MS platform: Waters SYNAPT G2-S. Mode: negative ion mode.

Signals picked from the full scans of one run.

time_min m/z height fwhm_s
3.40 322.865 2.7e2 17
3.40 472.830 2.3e2 20
3.40 332.881 2.2e2 19
3.40 546.830 2.2e2 7
3.40 646.851 2.0e2 24
3.42 678.797 1.8e2 6
3.42 172.941 1.5e2 6
3.43 557.788 2.8e2 39
3.43 529.796 2.7e2 11
3.43 530.859 2.3e2 7
3.43 410.858 2.2e2 19
3.45 724.869 5.2e2 19
3.45 372.900 4.5e2 22
3.45 262.927 4.2e2 5
3.45 365.887 3.2e2 46
3.45 566.818 2.9e2 7
3.45 482.854 2.7e2 8
3.45 519.869 2.3e2 39
3.45 744.813 2.1e2 17
3.45 326.840 1.9e2 10
3.45 648.758 1.7e2 13
3.47 528.824 2.9e2 12
3.47 216.944 2.6e2 12
3.47 738.804 2.5e2 15
3.47 434.901 2.3e2 8
3.47 227.884 2.2e2 19
3.48 376.904 4.4e2 67
3.48 318.951 3.6e2 18
3.48 176.960 2.9e2 24
3.48 520.867 2.7e2 36
3.48 702.781 2.6e2 35
3.48 822.754 1.9e2 8
3.48 332.841 1.8e2 10
3.51 460.871 6.1e2 16
3.51 550.840 4.9e2 8
3.51 488.892 2.8e2 28
3.51 543.823 2.8e2 14
3.51 245.878 2.7e2 6
3.51 536.881 2.6e2 28
3.51 688.839 2.5e2 10
3.51 150.938 2.4e2 23
3.51 564.874 2.4e2 18
3.51 598.843 2.1e2 9
3.51 462.870 1.8e2 6
3.51 604.826 1.6e2 12
3.53 290.948 7.0e2 57
3.53 249.964 6.7e2 182
3.53 104.954 3.8e2 54
3.53 453.922 3.6e2 24
3.53 396.889 2.8e2 21
3.53 281.855 2.6e2 7
3.53 576.825 2.5e2 14
3.53 480.848 2.2e2 14
3.53 580.862 1.9e2 7
3.53 226.965 1.8e2 11
3.53 492.802 1.7e2 8
3.55 592.832 3.3e2 14
3.55 341.865 2.9e2 45
3.55 558.790 2.5e2 23
3.55 724.781 1.9e2 9
3.55 182.955 1.8e2 15
3.56 578.867 5.4e2 52
3.56 279.856 4.5e2 37
3.56 274.884 3.9e2 57
3.56 317.880 3.1e2 20
3.56 181.976 2.6e2 9
3.56 436.877 2.6e2 41
3.56 385.872 2.4e2 15
3.56 588.856 2.1e2 14
3.56 512.876 2.0e2 7
3.56 134.961 1.7e2 7
3.58 428.896 5.6e2 11
3.58 330.840 1.9e2 13
3.60 596.845 6.1e2 43
3.60 670.814 4.3e2 28
3.60 507.809 4.2e2 16
3.60 132.928 3.5e2 32
3.60 329.872 3.2e2 30
3.60 261.889 2.4e2 12
3.60 650.758 1.9e2 8
3.60 630.879 1.8e2 9
3.60 344.876 1.7e2 10
3.60 686.772 1.7e2 8
3.60 582.770 1.5e2 9
3.62 258.917 4.0e2 18
3.62 379.920 3.9e2 67
3.62 597.771 2.8e2 7
3.62 610.808 2.7e2 24
3.62 369.863 2.2e2 5
3.63 244.879 4.0e2 20
3.63 544.824 3.1e2 13
3.63 311.935 2.7e2 19
3.63 576.867 2.6e2 11
3.63 132.868 2.3e2 11
3.63 323.853 2.3e2 31
3.63 192.930 2.2e2 6
3.63 248.911 2.1e2 15
3.63 478.844 2.0e2 13
3.63 740.838 1.4e2 8
3.65 822.782 2.1e2 16
3.65 650.826 1.8e2 8
3.67 654.837 6.8e2 7
3.67 430.837 6.7e2 27
3.67 664.831 4.1e2 18
3.67 475.838 3.0e2 10
3.67 546.831 2.4e2 13
3.67 452.879 2.3e2 12
3.67 372.864 1.6e2 9
3.67 579.772 1.5e2 6
3.70 271.874 5.1e2 15
3.70 243.947 3.9e2 31
3.70 376.877 3.5e2 19
3.70 262.853 3.4e2 41
3.70 166.925 3.1e2 53
3.70 287.888 2.0e2 8
3.71 245.876 3.6e2 17
3.71 490.798 2.8e2 11
3.71 610.815 2.8e2 11
3.71 385.874 2.4e2 6
3.71 583.881 2.2e2 25
3.71 468.891 2.2e2 12
3.71 446.868 2.0e2 16
3.71 322.890 1.7e2 11
3.73 566.808 3.6e2 25
3.73 476.836 2.9e2 11
3.73 320.924 2.8e2 29
3.73 276.948 2.6e2 13
3.73 252.937 2.3e2 10
3.75 618.826 5.3e2 9
3.75 494.909 4.8e2 38
3.75 529.788 3.8e2 34
3.75 686.814 3.3e2 12
3.75 596.811 3.3e2 24
3.75 796.833 2.8e2 33
3.75 439.823 2.7e2 12
3.75 816.774 2.6e2 12
3.75 399.833 2.4e2 28
3.75 167.033 2.1e2 7
3.75 230.955 1.4e2 8
3.76 398.901 5.9e2 19
3.76 176.929 4.3e2 32
3.76 408.851 2.7e2 23
3.76 236.870 2.3e2 29
3.76 196.923 2.1e2 9
3.76 890.774 1.9e2 19
3.76 784.737 1.7e2 6
3.76 164.896 1.6e2 10
3.78 534.874 5.3e2 59
3.78 722.828 5.3e2 33
3.78 362.851 3.3e2 26
3.78 686.800 3.2e2 16
3.78 597.777 2.5e2 17
3.80 102.971 3.6e2 28
3.80 624.844 3.0e2 41
3.80 162.895 3.0e2 9
3.80 644.847 2.9e2 14
3.80 647.758 2.8e2 28
3.80 344.876 2.7e2 21
3.80 508.839 2.4e2 26
3.80 311.934 2.4e2 11
3.80 136.935 2.2e2 21
3.80 670.847 2.1e2 28
3.80 304.851 1.7e2 6
3.80 786.734 1.6e2 14
3.82 242.873 2.6e2 24
3.82 565.806 2.6e2 22
3.82 447.907 2.4e2 16
3.82 318.951 2.4e2 13
3.82 748.786 1.8e2 11
3.83 738.793 3.1e2 20
3.83 436.875 2.7e2 29
3.83 604.860 2.6e2 8
3.83 536.839 2.6e2 4
3.83 716.809 2.4e2 16
3.83 332.841 2.4e2 9
3.83 134.866 2.4e2 34
3.83 160.977 1.7e2 13
3.83 792.768 1.4e2 11
3.85 416.894 3.6e2 8
3.85 786.842 2.6e2 12
3.85 520.872 2.6e2 10
3.85 365.885 2.0e2 10
3.85 492.802 1.8e2 8
3.88 341.864 4.1e2 18
3.88 421.810 4.0e2 52
3.88 245.890 2.5e2 10
3.88 646.855 2.5e2 30
3.88 524.846 2.2e2 16
3.88 456.859 2.0e2 25
3.88 752.791 1.7e2 14
3.90 488.891 3.8e2 20
3.90 238.870 3.6e2 35
3.90 342.872 3.6e2 62
3.90 444.889 3.3e2 25
3.90 634.792 3.2e2 7
3.90 226.965 2.8e2 6
3.90 320.886 2.7e2 38
3.90 431.832 1.6e2 7
3.90 404.840 1.5e2 9
3.90 706.786 1.3e2 7
3.91 475.835 3.4e2 14
3.91 308.910 3.2e2 17
3.91 322.912 2.9e2 9
3.91 526.858 2.7e2 22
3.91 386.940 2.5e2 15
3.91 245.878 2.3e2 11
3.93 528.857 5.1e2 24
3.93 167.916 4.7e2 14
3.93 397.858 4.3e2 39
3.93 248.907 3.6e2 11
3.93 514.854 2.8e2 22
3.93 196.920 2.6e2 6
3.93 874.771 2.6e2 9
3.93 396.890 2.5e2 19
3.93 858.800 2.3e2 29
3.93 490.804 2.2e2 11
3.93 587.858 2.1e2 19
3.95 262.927 3.2e2 44
3.95 680.793 2.7e2 8
3.95 482.856 2.5e2 23
3.95 480.850 2.3e2 15
3.95 412.860 1.7e2 19
3.95 152.917 1.7e2 7
3.95 714.844 1.5e2 5
3.95 260.930 1.3e2 5
3.96 330.914 6.2e2 24
3.96 550.841 5.2e2 18
3.96 407.852 4.1e2 5
3.96 562.895 3.0e2 20
3.96 596.811 2.9e2 15
3.96 556.879 2.8e2 13
3.96 244.879 2.7e2 5
3.96 400.867 2.6e2 39
3.96 158.894 2.5e2 16
3.96 286.843 2.2e2 9
3.96 206.897 2.1e2 21
3.96 349.851 2.1e2 16
3.96 533.835 1.9e2 5
3.98 468.896 3.0e2 21
3.98 806.781 2.8e2 5
3.98 664.822 2.3e2 9
3.98 291.882 2.1e2 8
3.98 194.925 1.9e2 7
3.98 365.889 1.9e2 10
3.98 662.837 1.6e2 13
4.00 602.830 3.3e2 15
4.00 224.999 2.8e2 25
4.00 708.795 2.2e2 10
4.00 439.819 1.9e2 11
4.02 497.819 3.8e2 27
4.02 624.843 3.4e2 14
4.02 528.822 2.6e2 11
4.02 390.882 2.6e2 9
4.02 786.838 2.0e2 23
4.02 626.873 2.0e2 11
4.02 454.924 1.7e2 9
4.02 164.896 1.7e2 9
4.03 442.896 5.7e2 6
4.03 254.926 4.3e2 38
4.03 434.919 4.2e2 7
4.03 248.899 3.8e2 31
4.03 167.918 3.2e2 21
4.03 258.918 3.1e2 11
4.03 227.884 3.1e2 15
4.03 489.799 3.0e2 25
4.03 440.852 2.1e2 11
4.03 664.799 2.1e2 11
4.03 268.869 2.0e2 14
4.03 350.885 1.8e2 9
4.03 812.797 1.7e2 12
4.03 633.790 1.6e2 10
4.06 150.917 6.4e2 6
4.06 392.884 6.3e2 44
4.06 86.977 3.6e2 8
4.06 792.857 3.3e2 64
4.06 748.787 2.3e2 12
4.06 446.868 2.2e2 16
4.06 160.977 2.2e2 9
4.06 744.811 2.1e2 11
4.06 484.880 2.1e2 12
4.08 580.839 4.4e2 7
4.08 648.825 4.3e2 16
4.08 790.810 2.9e2 7
4.08 504.864 2.7e2 11
4.08 508.837 2.7e2 18
4.08 588.850 2.6e2 12
4.08 527.181 2.3e2 16
4.08 836.750 2.1e2 10
4.08 328.903 2.1e2 7
4.08 732.814 2.1e2 10
4.08 606.815 1.6e2 10
4.10 222.961 4.9e2 25
4.10 324.862 3.5e2 21
4.10 692.831 2.4e2 5
4.10 252.938 2.4e2 15
4.10 236.870 2.3e2 19
4.10 478.845 2.1e2 15
4.10 565.800 1.9e2 9
4.11 576.861 4.5e2 22
4.11 738.790 4.4e2 7
4.11 670.812 3.6e2 25
4.11 160.922 3.4e2 16
4.11 468.854 2.5e2 19
4.11 552.867 2.5e2 9
4.11 822.788 2.4e2 11
4.11 196.921 2.3e2 16
4.11 559.785 2.2e2 5
4.11 120.938 2.2e2 24
4.11 370.885 2.1e2 18
4.11 214.912 2.0e2 7
4.13 426.922 6.6e2 17
4.13 534.876 5.6e2 15
4.13 323.216 5.4e2 7
4.13 458.879 3.9e2 23
4.13 150.938 3.3e2 36
4.13 447.908 3.2e2 13
4.13 520.866 2.5e2 13
4.13 318.952 2.4e2 9
4.13 392.851 2.3e2 12
4.13 186.874 2.2e2 13
4.13 926.791 2.1e2 12
4.13 180.912 1.9e2 13
4.15 240.928 6.9e2 15
4.15 322.902 5.5e2 32
4.15 376.880 3.4e2 21
4.15 156.895 3.3e2 48
4.15 754.799 2.9e2 35
4.15 580.861 2.2e2 12
4.15 674.780 2.1e2 18
4.15 594.849 1.8e2 16
4.15 241.886 1.7e2 14
4.16 466.887 5.7e2 30
4.16 162.968 4.5e2 7
4.16 232.914 4.3e2 68
4.16 324.898 3.6e2 27
4.16 317.878 3.0e2 13
4.16 229.873 1.7e2 5
4.18 322.912 5.3e2 6
4.18 407.849 4.6e2 44
4.18 660.862 4.4e2 24
4.18 557.787 3.9e2 15
4.18 228.893 3.8e2 42
4.18 246.919 3.6e2 39
4.18 274.882 3.4e2 8
4.18 261.847 3.0e2 11
4.18 686.780 2.8e2 12
4.18 515.896 2.2e2 17
4.20 602.822 3.7e2 24
4.20 379.921 3.3e2 24
4.20 587.857 2.7e2 23
4.20 362.853 1.9e2 15
4.22 210.905 4.0e2 20
4.22 644.848 3.6e2 18
4.22 465.846 3.1e2 40
4.22 416.891 3.0e2 22
4.22 290.892 3.0e2 9
4.22 664.832 2.7e2 26
4.22 322.893 2.6e2 11
4.22 440.851 2.6e2 5
4.22 597.778 2.1e2 14
4.22 132.927 2.1e2 10
4.22 162.957 1.9e2 7
4.22 746.777 1.4e2 8
4.24 365.888 3.4e2 12
4.24 686.813 3.0e2 18
4.24 536.882 2.6e2 14
4.24 385.190 2.1e2 10
4.26 398.897 3.3e2 6
4.26 528.819 2.7e2 14
4.26 796.832 2.5e2 11
4.26 680.799 2.4e2 8
4.26 676.827 2.0e2 19
4.30 485.979 7.0e2 4
4.30 354.016 6.8e2 4
4.30 319.936 6.8e2 4
4.30 693.952 6.4e2 4
4.30 382.016 5.8e2 4
4.30 257.966 5.8e2 5
4.30 207.960 5.4e2 5
4.30 363.976 5.2e2 4
4.30 835.941 4.0e2 4
4.30 224.565 3.3e2 4
4.30 419.988 3.0e2 4
4.30 533.836 1.9e2 12
4.30 132.868 1.6e2 16
4.31 450.002 6.7e2 4
4.31 521.913 4.3e2 13
4.31 325.953 3.5e2 5
4.31 430.016 3.2e2 4
4.33 489.795 1.7e2 7
4.33 161.894 1.6e2 10
4.35 292.922 6.1e2 6
4.35 254.921 4.2e2 11
4.35 308.892 3.8e2 29
4.35 770.770 2.4e2 20
4.35 261.889 2.1e2 11
4.36 724.874 3.4e2 19
4.36 634.795 3.2e2 45
4.36 536.842 2.6e2 31
4.36 716.810 2.5e2 21
